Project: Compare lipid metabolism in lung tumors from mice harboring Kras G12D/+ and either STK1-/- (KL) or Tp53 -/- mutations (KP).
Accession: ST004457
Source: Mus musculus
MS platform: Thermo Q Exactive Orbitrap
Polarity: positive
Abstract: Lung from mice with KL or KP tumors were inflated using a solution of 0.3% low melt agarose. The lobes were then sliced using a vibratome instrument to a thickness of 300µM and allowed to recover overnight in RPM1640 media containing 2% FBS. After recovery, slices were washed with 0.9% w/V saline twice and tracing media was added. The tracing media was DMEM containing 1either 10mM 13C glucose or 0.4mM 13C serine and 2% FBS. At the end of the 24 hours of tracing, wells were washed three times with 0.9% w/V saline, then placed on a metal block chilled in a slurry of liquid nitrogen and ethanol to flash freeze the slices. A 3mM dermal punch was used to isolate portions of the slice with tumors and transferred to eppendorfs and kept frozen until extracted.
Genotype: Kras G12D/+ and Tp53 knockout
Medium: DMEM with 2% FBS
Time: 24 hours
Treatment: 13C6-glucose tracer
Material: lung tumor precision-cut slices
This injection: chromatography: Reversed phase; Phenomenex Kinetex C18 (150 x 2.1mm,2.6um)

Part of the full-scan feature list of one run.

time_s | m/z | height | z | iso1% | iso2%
952 | 868.762 | 1.0e6 | 1 | 45 | -
952 | 905.793 | 2.5e6 | - | - | -
952 | 903.783 | 1.3e6 | - | - | -
953 | 930.751 | 8.3e6 | 1 | 61 | -
953 | 881.800 | 6.9e6 | 1 | 79 | 103
953 | 893.700 | 3.8e6 | - | - | -
953 | 933.822 | 2.0e6 | - | - | -
953 | 824.656 | 1.5e6 | 1 | 60 | -
953 | 891.834 | 2.3e6 | - | - | -
953 | 937.836 | 1.8e6 | 1 | 52 | -
953 | 1735.474 | 1.2e6 | - | - | -
953 | 1001.757 | 9.6e5 | 1 | 77 | -
955 | 885.813 | 7.5e6 | - | - | -
955 | 887.820 | 5.9e6 | - | - | -
955 | 1000.815 | 4.4e6 | - | - | -
955 | 935.829 | 2.0e6 | - | - | -
955 | 893.840 | 1.6e6 | 1 | 66 | -
955 | 896.851 | 1.1e6 | - | - | -
956 | 944.719 | 1.2e6 | - | - | -
956 | 845.734 | 9.3e5 | - | - | -
956 | 932.757 | 1.9e6 | - | - | -
956 | 1707.522 | 1.6e6 | - | - | -
956 | 954.843 | 8.1e5 | - | - | -
957 | 952.833 | 2.6e6 | - | - | -
957 | 1709.527 | 1.3e6 | 1 | 80 | 63
957 | 1711.472 | 1.0e6 | 1 | 95 | -
957 | 895.706 | 8.1e5 | - | - | -
958 | 961.805 | 8.4e5 | - | - | -
959 | 934.825 | 1.8e6 | - | - | -
959 | 804.744 | 1.4e6 | - | - | -
959 | 580.529 | 1.5e6 | - | - | -
959 | 1708.524 | 1.1e6 | - | - | -
960 | 1706.518 | 1.6e6 | - | - | -
960 | 1002.828 | 1.0e6 | - | - | -
960 | 1704.510 | 8.6e5 | 1 | 78 | -
960 | 836.808 | 2.7e6 | - | - | -
960 | 947.708 | 1.9e6 | - | - | -
960 | 1499.994 | 1.7e6 | 1 | 96 | -
960 | 680.634 | 1.7e6 | - | - | -
960 | 721.654 | 8.6e5 | - | - | -
961 | 1480.018 | 1.5e6 | 1 | 38 | -
961 | 627.535 | 2.9e6 | 1 | 54 | 23
961 | 896.755 | 2.5e6 | - | - | -
961 | 1498.049 | 8.9e5 | - | - | -
961 | 780.744 | 8.3e5 | - | - | -
961 | 805.748 | 8.1e5 | 1 | 58 | -
962 | 1495.039 | 4.9e6 | 1 | 86 | 47
962 | 720.650 | 1.3e6 | - | - | -
962 | 874.653 | 9.2e5 | - | - | -
962 | 1478.012 | 3.8e6 | 1 | 81 | -
962 | 858.772 | 1.3e6 | - | - | -
962 | 899.764 | 1.2e6 | - | - | -
962 | 837.731 | 1.1e6 | 1 | 56 | -
962 | 1003.854 | 8.3e5 | 1 | 59 | -
962 | 723.661 | 8.2e5 | - | - | -
963 | 1502.002 | 8.5e5 | 1 | 70 | -
963 | 681.637 | 1.1e6 | - | - | -
964 | 948.713 | 1.6e6 | - | - | -
964 | 863.786 | 7.9e5 | 1 | 72 | -
964 | 890.798 | 4.0e6 | - | - | -
964 | 666.676 | 3.0e6 | 1 | 46 | 20
964 | 857.768 | 2.8e6 | - | - | -
964 | 865.795 | 1.5e6 | - | - | -
965 | 886.785 | 7.5e6 | 1 | 64 | 23
965 | 856.766 | 2.0e6 | - | - | -
965 | 837.811 | 1.9e6 | - | - | -
965 | 699.596 | 1.6e6 | 1 | 58 | -
965 | 979.833 | 1.2e6 | - | - | -
965 | 696.614 | 9.5e5 | - | - | -
965 | 897.758 | 9.3e5 | - | - | -
966 | 871.747 | 2.9e6 | - | - | -
966 | 863.781 | 9.4e5 | 1 | 60 | -
967 | 744.592 | 5.6e6 | 1 | 71 | 18
968 | 926.817 | 7.1e6 | - | - | -
968 | 871.847 | 5.0e6 | - | - | -
968 | 727.566 | 5.0e6 | 1 | 61 | 16
968 | 976.831 | 2.7e6 | - | - | -
968 | 864.763 | 8.9e5 | 1 | 84 | -
968 | 1657.129 | 8.8e5 | - | - | -
968 | 873.694 | 3.4e6 | 1 | 58 | -
968 | 1687.473 | 3.0e6 | 1 | 101 | -
968 | 889.669 | 9.1e5 | - | - | -
969 | 889.796 | 6.7e6 | - | - | -
969 | 855.762 | 6.4e6 | - | - | -
969 | 873.854 | 4.9e6 | 1 | 57 | -
969 | 576.507 | 3.8e6 | - | - | -
969 | 1689.539 | 1.1e6 | - | - | -
969 | 877.866 | 2.7e6 | - | - | -
969 | 1679.507 | 2.5e6 | - | - | -
970 | 909.849 | 2.2e6 | 1 | 40 | -
970 | 894.803 | 1.5e6 | 1 | 86 | 47
970 | 869.839 | 5.3e6 | - | - | -
970 | 875.860 | 3.8e6 | - | - | -
970 | 1428.999 | 1.2e6 | - | - | -
970 | 1658.132 | 9.9e5 | 1 | 69 | -
971 | 1682.518 | 7.7e6 | - | - | -
971 | 1684.524 | 4.3e6 | - | - | -
971 | 870.703 | 2.7e6 | 1 | 43 | -
971 | 1691.487 | 2.4e6 | - | - | -
971 | 1681.515 | 2.1e6 | - | - | -
